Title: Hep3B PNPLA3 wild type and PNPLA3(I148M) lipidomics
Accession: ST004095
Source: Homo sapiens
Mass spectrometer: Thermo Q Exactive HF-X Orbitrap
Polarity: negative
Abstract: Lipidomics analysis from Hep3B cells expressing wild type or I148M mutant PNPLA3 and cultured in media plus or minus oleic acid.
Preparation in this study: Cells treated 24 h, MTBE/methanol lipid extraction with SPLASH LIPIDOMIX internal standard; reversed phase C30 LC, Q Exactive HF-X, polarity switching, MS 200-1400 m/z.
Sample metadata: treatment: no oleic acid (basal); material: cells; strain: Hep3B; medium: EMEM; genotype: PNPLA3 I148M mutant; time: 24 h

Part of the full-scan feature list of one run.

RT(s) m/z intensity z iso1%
363 596.393 1.9e5 - -
365 534.356 2.6e5 1 36
366 597.397 6.4e4 - -
367 300.096 1.9e5 - -
367 314.112 6.7e4 - -
372 764.607 6.7e4 - -
372 743.595 5.6e4 1 55
372 812.586 4.3e4 - -
373 859.588 2.7e5 1 66
373 737.580 8.4e4 - -
374 839.619 7.6e4 - -
374 760.586 3.9e4 - -
375 742.632 1.2e5 1 50
375 811.582 1.0e5 - -
375 715.613 7.9e4 1 42
375 446.376 1.1e5 1 41
377 793.629 3.7e5 1 51
378 840.622 4.2e4 - -
379 581.207 4.6e4 1 40
380 467.214 7.2e4 1 38
380 560.372 4.2e4 - -
386 407.247 5.3e4 1 35
389 229.906 4.2e4 - -
390 214.498 4.2e4 - -
399 359.296 3.9e4 - -
403 580.398 4.4e4 1 42
407 431.316 3.9e4 - -
408 548.372 5.4e4 1 36
409 327.290 5.3e4 - -
413 494.362 1.2e5 1 27
413 582.414 9.2e4 - -
421 839.487 8.1e4 1 48
424 1043.051 5.4e4 - -
425 368.961 8.4e4 - -
425 588.898 4.8e4 - -
425 717.612 4.1e4 - -
426 841.627 1.5e5 1 46
426 764.607 1.0e5 1 24
426 812.585 1.0e5 - -
426 773.642 5.5e4 1 54
426 862.595 5.5e4 - -
426 409.311 8.2e4 1 40
426 300.975 5.7e4 - -
426 857.572 5.1e4 - -
426 887.620 3.9e4 - -
427 232.986 1.9e5 - -
427 815.487 9.3e4 1 62
427 214.497 5.9e4 - -
427 758.588 5.1e4 1 65
427 1045.066 4.6e4 - -
428 735.582 2.9e5 1 51
428 839.619 2.4e5 1 69
428 811.582 1.9e5 - -
428 316.948 1.7e5 - -
428 742.632 1.7e5 1 48
428 283.264 1.6e5 1 20
428 715.613 1.3e5 - -
428 378.918 1.2e5 - -
428 310.931 1.1e5 - -
428 452.923 8.5e4 - -
428 514.893 8.5e4 - -
428 294.950 7.6e4 - -
428 304.914 7.1e4 - -
428 473.282 7.1e4 - -
428 399.184 6.6e4 - -
428 582.880 6.4e4 - -
428 207.088 5.7e4 - -
428 857.594 4.9e4 - -
428 481.332 4.7e4 - -
428 210.884 4.0e4 - -
428 362.941 3.9e4 - -
429 309.280 1.5e5 1 18
429 520.910 1.2e5 - -
429 446.906 1.1e5 - -
429 383.190 9.3e4 - -
429 743.595 7.2e4 1 64
429 264.934 6.9e4 - -
429 226.965 4.9e4 - -
429 576.864 4.7e4 - -
429 409.205 4.2e4 - -
431 716.616 4.1e4 - -
437 593.406 1.1e5 1 47
439 661.440 5.4e4 - -
444 691.504 6.9e4 - -
444 899.530 3.8e4 1 45
445 765.472 2.1e5 1 44
446 871.185 4.8e4 1 70
449 348.954 6.3e4 - -
450 933.490 1.6e5 1 76
450 214.494 6.8e4 - -
450 1001.476 6.2e4 1 76
450 1069.464 5.2e4 - -
450 773.642 4.6e4 - -
451 841.628 9.6e4 1 69
451 691.456 7.9e4 1 54
451 840.540 4.6e4 1 64
451 401.082 4.2e4 - -
452 429.337 5.6e4 - -
452 766.524 4.1e4 1 51
453 853.487 6.1e4 1 54
453 816.540 5.9e4 1 71
456 859.475 5.6e4 1 41
456 717.519 2.4e5 1 38
456 650.440 1.8e5 1 46
456 506.362 6.8e4 1 27
457 858.548 6.2e4 - -
459 694.467 1.5e5 1 41
463 717.472 1.5e5 1 53
463 624.425 7.7e4 1 44
465 841.503 2.0e5 1 55
471 867.519 2.6e5 1 56
471 901.545 4.8e4 1 48
476 843.519 2.3e5 1 49
485 776.499 3.5e5 1 52
486 879.504 9.4e4 1 63
487 228.905 3.5e5 - -
487 782.535 4.8e4 1 60
488 705.519 1.4e5 1 42
489 903.559 7.1e4 1 65
491 901.546 1.2e5 1 62
493 767.487 4.7e4 1 45
493 1243.717 4.2e4 1 52
494 829.488 1.9e5 1 53
494 866.556 7.6e4 - -
495 805.501 3.7e5 1 49
495 842.556 2.5e5 1 47
496 766.525 4.5e4 1 45
497 843.518 1.4e5 1 66
498 779.472 4.5e4 - -
501 743.488 1.6e5 1 52
501 868.571 1.1e5 1 56
501 901.545 8.4e4 1 57
501 229.905 5.2e4 - -
502 212.910 1.9e5 - -
502 778.503 6.3e4 1 41
503 731.489 7.8e4 1 56
503 806.491 7.6e4 - -
503 754.503 6.9e4 1 50
503 896.545 6.7e4 1 57
503 735.530 6.1e4 1 45
503 704.451 4.7e4 1 49
503 818.555 4.1e4 1 52
503 721.486 1.3e5 1 21
503 763.561 1.1e5 1 56
503 691.455 9.6e4 1 45
503 690.451 8.3e4 - -
503 816.538 4.0e4 - -
504 708.484 6.5e4 - -
505 844.567 6.6e4 1 42
506 1082.648 7.4e4 1 64
506 732.538 5.3e4 - -
506 791.487 5.0e4 1 52
507 1269.732 1.5e5 1 76
507 781.523 6.9e4 - -
507 212.964 5.0e4 - -
507 576.403 4.6e4 - -
508 820.571 5.0e4 - -
510 780.518 1.3e5 - -
510 731.534 1.1e5 - -
510 804.518 5.7e4 - -
510 799.523 5.2e4 - -
511 520.377 3.0e5 1 29
511 769.504 2.5e5 1 55
511 864.501 6.7e4 - -
512 779.472 4.7e4 - -
513 1040.638 1.4e5 1 65
513 920.596 1.1e5 1 58
513 355.322 9.3e4 - -
513 945.203 6.6e4 - -
513 946.203 6.5e4 1 72
513 492.382 6.1e4 - -
514 764.499 4.9e4 - -
514 780.480 4.4e4 - -
515 329.033 1.7e5 - -
516 717.472 2.8e5 1 38
516 297.059 5.2e4 - -
517 761.545 3.6e5 1 46
517 734.500 8.6e4 1 34
517 805.487 7.5e4 - -
519 550.388 1.2e5 1 30
520 1370.779 1.4e5 1 65
520 850.546 3.9e4 - -
522 693.472 1.5e5 1 39
522 869.533 1.4e5 1 64
523 901.545 1.7e5 1 49
523 242.994 4.5e4 - -
523 958.503 4.3e4 - -
524 872.545 1.2e5 1 58
524 522.393 1.0e5 1 28
524 594.435 7.3e4 - -
524 767.487 4.1e4 - -
524 763.512 3.8e4 - -
524 610.445 2.0e5 1 40
524 666.451 1.5e5 1 44
524 891.520 6.2e4 - -
524 1226.980 4.1e4 - -
525 271.016 2.5e5 - -
525 718.574 1.4e5 - -
525 221.878 6.8e4 - -
525 929.478 5.5e4 - -
526 249.963 2.2e5 1 26
526 815.561 1.5e5 - -
526 861.490 1.1e5 1 50
526 224.880 5.7e4 - -
526 903.557 4.5e4 - -
527 890.517 1.2e5 - -
527 216.879 7.7e4 - -
527 757.502 5.2e4 - -
527 269.212 4.6e4 - -
527 845.533 3.9e4 - -
528 702.587 2.0e5 - -
528 842.555 1.8e5 - -
528 750.606 1.6e5 - -
528 831.504 1.1e5 1 43
528 762.508 8.9e4 - -
528 691.555 7.8e4 - -
528 870.451 7.3e4 - -
528 784.491 5.8e4 - -
528 474.286 4.0e4 - -
529 802.464 1.9e5 1 63
529 839.618 1.4e5 - -
529 264.934 8.4e4 - -
529 893.519 7.1e4 - -
529 275.076 7.0e4 - -
529 684.460 6.4e4 - -
530 222.878 1.3e5 - -
530 923.491 1.2e5 - -
530 866.556 6.5e4 - -
531 703.590 7.8e4 - -
531 430.069 6.9e4 - -
531 280.983 6.0e4 - -
531 1085.451 5.8e4 - -
531 313.238 5.4e4 - -
531 204.940 5.1e4 - -
531 409.311 4.5e4 - -
531 356.144 4.5e4 - -
532 407.168 1.4e5 - -
532 816.564 8.0e4 - -
532 210.884 4.8e4 - -
533 859.588 3.8e5 - -
533 1023.479 1.1e5 - -
533 898.560 1.0e5 1 63
533 840.622 8.3e4 - -
533 867.559 7.2e4 - -
533 236.930 6.6e4 - -
533 242.995 5.3e4 - -
533 804.576 4.9e4 - -
534 955.493 2.2e5 1 54
534 794.555 1.4e5 - -
534 219.878 9.7e4 - -
534 841.627 9.1e4 1 61
534 830.595 8.6e4 - -
534 204.880 4.6e4 - -
535 868.570 1.0e5 - -
535 819.428 9.8e4 - -
535 1091.468 7.5e4 - -
535 1017.460 6.9e4 - -
535 294.179 5.7e4 - -
535 754.503 5.6e4 - -
535 302.830 5.5e4 - -
535 359.071 5.5e4 - -
535 664.420 4.9e4 - -
535 744.596 4.7e4 - -
535 211.097 4.4e4 - -
535 1640.041 4.2e4 - -
535 743.487 3.4e5 1 59
535 212.979 3.3e5 - -
535 860.591 2.4e5 1 43
535 214.492 1.3e5 - -
535 904.600 1.3e5 1 51
535 949.511 1.1e5 - -
535 242.176 4.9e4 - -
535 234.929 4.1e4 - -
535 716.616 3.8e4 - -
536 811.582 2.2e5 1 55
536 681.615 1.1e5 - -
536 797.600 1.0e5 - -
536 895.549 7.0e4 - -
536 727.648 6.4e4 - -
536 218.877 6.0e4 - -
536 236.105 5.8e4 - -
536 297.243 5.6e4 - -
536 203.060 5.6e4 - -
536 239.092 5.4e4 - -
536 233.930 5.4e4 - -
536 821.571 5.3e4 - -
536 694.430 4.8e4 - -
536 595.325 4.6e4 - -
537 749.602 2.6e5 - -
537 760.515 1.3e5 1 37
537 473.282 1.2e5 1 31
537 829.592 1.2e5 - -
537 241.996 1.1e5 - -
537 922.561 7.5e4 1 76
537 791.613 7.0e4 - -
537 1024.483 6.4e4 - -
537 1494.052 6.1e4 - -
537 819.953 5.3e4 - -
538 620.451 2.7e5 1 42
538 766.524 1.2e5 1 45
538 858.521 1.1e5 - -
538 220.877 1.1e5 - -
538 1257.732 9.2e4 1 62
538 743.595 7.4e4 - -
538 711.480 7.1e4 - -
538 530.310 5.4e4 - -
538 826.530 5.0e4 - -
538 849.495 4.7e4 - -
538 226.965 4.5e4 - -
538 771.506 3.9e4 - -
539 787.522 2.6e5 1 48
539 796.591 1.3e5 - -
539 552.463 1.2e5 1 37
539 843.504 1.1e5 1 55
539 227.981 4.2e4 - -
541 956.561 8.8e4 - -
541 368.961 4.8e4 - -
542 814.494 5.8e4 - -
543 1354.784 2.4e5 1 66
543 1066.653 5.5e4 1 85
543 373.050 4.0e4 - -
544 758.542 6.2e4 1 74
544 881.479 5.3e4 - -
545 214.495 8.0e4 - -
545 718.574 6.4e4 - -
545 834.510 5.1e4 - -
545 691.555 5.0e4 - -
545 843.557 4.9e4 - -
546 813.492 1.0e5 - -
546 304.914 4.7e4 - -
546 401.082 3.9e4 - -
546 730.466 1.2e5 - -
547 806.498 3.2e5 1 43
547 762.503 7.6e4 - -
547 774.520 7.5e4 - -
547 891.520 5.9e4 - -
548 858.474 1.7e5 1 47
548 920.443 6.8e4 - -
548 722.867 4.5e4 - -
549 383.353 5.4e4 - -
549 927.464 5.1e4 - -
549 230.986 4.8e4 - -
549 705.471 4.8e4 - -
549 1056.416 4.3e4 - -
549 326.187 4.3e4 - -
550 988.430 6.6e4 - -
550 994.447 4.9e4 - -
550 722.836 4.7e4 - -
550 728.193 4.3e4 - -
550 256.955 4.2e4 - -
551 701.584 3.3e5 1 49
551 681.615 1.0e5 - -
551 875.507 9.0e4 1 52
551 718.467 7.7e4 - -
551 767.487 6.0e4 - -
551 716.871 5.2e4 - -
551 731.470 5.1e4 - -
551 806.459 4.4e4 - -
551 820.566 4.2e4 - -
552 1423.048 1.4e5 1 73
552 750.604 1.2e5 - -
552 687.535 1.0e5 - -
552 793.542 5.4e4 - -
552 943.494 4.8e4 - -
553 926.460 9.0e4 - -
553 1011.482 6.5e4 - -
553 564.403 6.5e4 - -
553 722.143 5.9e4 - -
553 1399.995 5.1e4 1 113
553 745.177 4.3e4 - -
554 794.556 1.9e5 - -
554 1017.498 4.9e4 - -
554 685.560 4.7e4 - -
554 745.923 4.4e4 - -
555 686.531 3.8e5 - -
555 795.588 2.0e5 - -
555 802.464 1.6e5 1 46
555 792.539 1.4e5 - -
555 852.456 7.3e4 - -
555 684.461 7.1e4 - -
555 784.518 6.9e4 - -
555 269.212 4.5e4 - -
555 716.532 1.5e5 1 56
555 239.092 4.8e4 - -
557 916.532 9.7e4 1 58
557 844.569 6.8e4 - -
558 898.561 3.5e5 1 60
558 749.598 2.1e5 - -
558 634.445 2.0e5 1 35
558 804.519 1.6e5 - -
558 657.498 1.3e5 - -
558 868.570 1.0e5 - -
558 738.483 6.7e4 - -
558 728.603 5.7e4 - -
559 678.471 1.6e5 1 43
559 1449.063 8.0e4 - -
559 559.400 7.3e4 - -
559 221.154 6.8e4 - -
559 870.585 5.2e4 - -
559 233.930 5.2e4 - -
